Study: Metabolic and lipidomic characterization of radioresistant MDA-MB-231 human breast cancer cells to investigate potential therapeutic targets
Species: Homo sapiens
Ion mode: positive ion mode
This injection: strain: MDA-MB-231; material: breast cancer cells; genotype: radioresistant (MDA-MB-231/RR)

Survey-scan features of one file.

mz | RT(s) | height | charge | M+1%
748.4 | 55 | 2.4e4 | 1 | 77
851.5 | 55 | 1.8e4 | - | -
616.2 | 55 | 1.8e4 | - | -
756.6 | 55 | 1.7e4 | - | -
759.6 | 55 | 2.8e4 | - | -
896.0 | 55 | 2.7e4 | - | -
824.8 | 55 | 2.6e4 | 1 | 73
825.4 | 55 | 2.5e4 | - | -
1027.5 | 55 | 1.9e4 | - | -
535.2 | 55 | 1.9e4 | - | -
794.2 | 55 | 1.7e4 | - | -
565.4 | 55 | 1.7e4 | - | -
816.6 | 55 | 3.3e4 | 1 | 79
734.5 | 55 | 3.2e4 | - | -
718.4 | 55 | 2.8e4 | - | -
828.5 | 55 | 2.7e4 | - | -
508.7 | 55 | 2.6e4 | - | -
986.5 | 55 | 2.4e4 | - | -
522.5 | 55 | 2.0e4 | - | -
931.9 | 55 | 2.0e4 | - | -
1055.8 | 55 | 1.9e4 | - | -
687.3 | 55 | 1.8e4 | - | -
772.7 | 55 | 2.5e4 | 1 | 72
1037.1 | 55 | 2.4e4 | - | -
607.7 | 55 | 2.4e4 | - | -
813.6 | 55 | 2.1e4 | - | -
625.9 | 55 | 1.9e4 | - | -
578.0 | 55 | 3.4e4 | - | -
806.3 | 55 | 2.4e4 | - | -
825.8 | 55 | 2.4e4 | 1 | 69
776.4 | 55 | 2.2e4 | - | -
616.9 | 55 | 1.9e4 | - | -
793.8 | 55 | 1.8e4 | - | -
1155.5 | 55 | 1.7e4 | - | -
817.6 | 55 | 2.8e4 | - | -
626.9 | 55 | 2.4e4 | - | -
718.5 | 55 | 2.1e4 | - | -
780.2 | 55 | 2.1e4 | - | -
896.3 | 55 | 1.9e4 | - | -
533.2 | 55 | 1.9e4 | - | -
676.0 | 55 | 1.8e4 | - | -
1043.8 | 55 | 1.7e4 | - | -
894.6 | 55 | 1.7e4 | - | -
720.6 | 55 | 3.4e4 | - | -
768.5 | 55 | 3.3e4 | 1 | 54
774.2 | 55 | 2.3e4 | - | -
835.0 | 55 | 2.3e4 | - | -
627.9 | 55 | 2.1e4 | - | -
684.0 | 55 | 2.0e4 | - | -
834.3 | 55 | 2.0e4 | - | -
1032.7 | 55 | 1.8e4 | - | -
984.7 | 55 | 1.7e4 | - | -
537.4 | 55 | 1.7e4 | - | -
576.3 | 56 | 2.7e4 | - | -
985.1 | 56 | 2.6e4 | - | -
792.9 | 56 | 2.1e4 | - | -
778.3 | 56 | 2.0e4 | - | -
686.7 | 56 | 1.7e4 | - | -
626.8 | 56 | 2.6e4 | 1 | 48
1036.2 | 56 | 2.5e4 | - | -
1014.6 | 56 | 2.5e4 | 1 | 60
706.5 | 56 | 2.4e4 | - | -
791.1 | 56 | 2.3e4 | 1 | 81
796.1 | 56 | 2.2e4 | - | -
747.5 | 56 | 1.9e4 | - | -
766.5 | 56 | 1.7e4 | - | -
641.3 | 56 | 1.7e4 | - | -
576.8 | 56 | 2.9e4 | - | -
820.9 | 56 | 2.7e4 | 1 | 70
523.0 | 56 | 2.5e4 | - | -
762.9 | 56 | 2.4e4 | - | -
1042.1 | 56 | 2.1e4 | - | -
835.8 | 56 | 1.8e4 | - | -
597.0 | 56 | 1.8e4 | - | -
836.5 | 56 | 1.8e4 | - | -
832.7 | 56 | 2.9e4 | 1 | 84
783.7 | 56 | 2.6e4 | - | -
799.3 | 56 | 2.4e4 | - | -
987.4 | 56 | 2.0e4 | - | -
577.3 | 56 | 2.0e4 | - | -
816.3 | 56 | 3.3e4 | - | -
985.2 | 56 | 2.7e4 | - | -
814.5 | 56 | 2.6e4 | - | -
480.7 | 56 | 2.6e4 | - | -
805.5 | 56 | 2.4e4 | - | -
721.4 | 56 | 2.2e4 | - | -
628.7 | 56 | 1.9e4 | - | -
926.8 | 56 | 1.9e4 | - | -
983.5 | 56 | 1.8e4 | 1 | 79
591.2 | 56 | 1.7e4 | - | -
610.3 | 56 | 3.4e4 | - | -
790.4 | 56 | 2.6e4 | - | -
734.2 | 56 | 2.5e4 | - | -
773.5 | 56 | 2.0e4 | - | -
668.2 | 56 | 2.0e4 | - | -
623.5 | 56 | 1.9e4 | - | -
508.6 | 56 | 2.8e4 | - | -
703.6 | 56 | 2.6e4 | - | -
579.4 | 56 | 2.3e4 | - | -
840.9 | 56 | 2.3e4 | - | -
842.5 | 56 | 2.0e4 | - | -
835.2 | 56 | 1.9e4 | - | -
598.8 | 56 | 1.8e4 | - | -
1168.6 | 56 | 2.5e4 | - | -
812.0 | 56 | 2.3e4 | - | -
537.1 | 56 | 2.2e4 | - | -
1168.3 | 56 | 1.9e4 | - | -
825.6 | 56 | 1.7e4 | - | -
722.4 | 56 | 1.7e4 | - | -
895.9 | 57 | 2.7e4 | - | -
790.2 | 57 | 2.4e4 | - | -
706.5 | 57 | 2.5e4 | - | -
591.0 | 57 | 2.5e4 | - | -
809.6 | 57 | 2.2e4 | - | -
693.2 | 57 | 2.2e4 | - | -
776.6 | 57 | 2.0e4 | - | -
820.2 | 57 | 3.4e4 | - | -
815.1 | 57 | 3.3e4 | - | -
532.2 | 57 | 3.1e4 | - | -
625.0 | 57 | 2.9e4 | - | -
730.5 | 57 | 2.1e4 | - | -
830.3 | 57 | 2.0e4 | - | -
746.9 | 57 | 1.9e4 | - | -
817.0 | 57 | 3.2e4 | - | -
578.9 | 57 | 3.2e4 | - | -
832.3 | 57 | 2.8e4 | - | -
797.5 | 57 | 2.2e4 | 1 | 63
748.6 | 57 | 1.9e4 | - | -
629.0 | 57 | 1.8e4 | - | -
945.4 | 57 | 1.8e4 | - | -
810.6 | 57 | 2.9e4 | - | -
825.3 | 57 | 1.9e4 | - | -
1155.9 | 57 | 1.7e4 | - | -
776.4 | 57 | 2.6e4 | - | -
1036.8 | 57 | 2.5e4 | - | -
735.4 | 57 | 2.1e4 | - | -
844.5 | 57 | 1.8e4 | - | -
687.2 | 57 | 1.7e4 | - | -
1033.5 | 57 | 1.7e4 | - | -
759.3 | 57 | 3.2e4 | - | -
1035.5 | 57 | 2.5e4 | - | -
734.8 | 57 | 2.9e4 | - | -
577.0 | 57 | 2.6e4 | - | -
815.2 | 57 | 2.6e4 | - | -
627.3 | 57 | 2.6e4 | - | -
611.8 | 57 | 2.6e4 | - | -
1034.3 | 57 | 2.3e4 | - | -
719.3 | 57 | 2.1e4 | - | -
752.4 | 57 | 2.1e4 | - | -
612.5 | 57 | 2.0e4 | - | -
607.6 | 57 | 1.9e4 | - | -
591.3 | 57 | 1.7e4 | - | -
808.5 | 58 | 2.7e4 | - | -
843.2 | 58 | 2.2e4 | - | -
1038.4 | 58 | 1.9e4 | - | -
1032.6 | 58 | 1.7e4 | - | -
670.3 | 58 | 1.7e4 | - | -
774.7 | 58 | 3.2e4 | - | -
718.5 | 58 | 2.3e4 | - | -
1054.7 | 58 | 2.1e4 | - | -
764.3 | 58 | 1.9e4 | - | -
520.4 | 58 | 1.8e4 | - | -
818.0 | 58 | 3.2e4 | - | -
834.0 | 58 | 3.1e4 | - | -
626.3 | 58 | 2.5e4 | - | -
790.8 | 58 | 2.2e4 | - | -
616.8 | 58 | 2.2e4 | - | -
564.3 | 58 | 2.1e4 | - | -
639.5 | 58 | 1.9e4 | - | -
828.9 | 58 | 1.7e4 | - | -
746.3 | 58 | 3.3e4 | - | -
595.5 | 58 | 2.5e4 | - | -
606.8 | 58 | 2.1e4 | - | -
763.1 | 58 | 1.9e4 | - | -
613.3 | 58 | 1.8e4 | - | -
622.8 | 58 | 1.7e4 | - | -
983.1 | 58 | 1.7e4 | - | -
759.8 | 58 | 2.9e4 | - | -
806.0 | 58 | 2.8e4 | - | -
805.6 | 58 | 2.7e4 | - | -
531.8 | 58 | 2.7e4 | - | -
766.4 | 58 | 2.1e4 | - | -
764.6 | 58 | 1.9e4 | - | -
721.4 | 58 | 2.4e4 | - | -
707.5 | 58 | 2.3e4 | - | -
579.9 | 58 | 2.1e4 | - | -
1043.6 | 58 | 1.8e4 | - | -
924.6 | 58 | 1.7e4 | - | -
593.2 | 58 | 3.1e4 | - | -
796.4 | 58 | 3.0e4 | - | -
744.5 | 58 | 2.4e4 | - | -
841.5 | 58 | 2.0e4 | - | -
783.4 | 58 | 2.0e4 | - | -
797.0 | 58 | 1.9e4 | - | -
596.4 | 58 | 1.8e4 | - | -
768.7 | 58 | 2.9e4 | - | -
815.8 | 58 | 2.4e4 | - | -
719.7 | 58 | 1.9e4 | - | -
944.2 | 58 | 1.9e4 | - | -
1036.2 | 59 | 2.5e4 | - | -
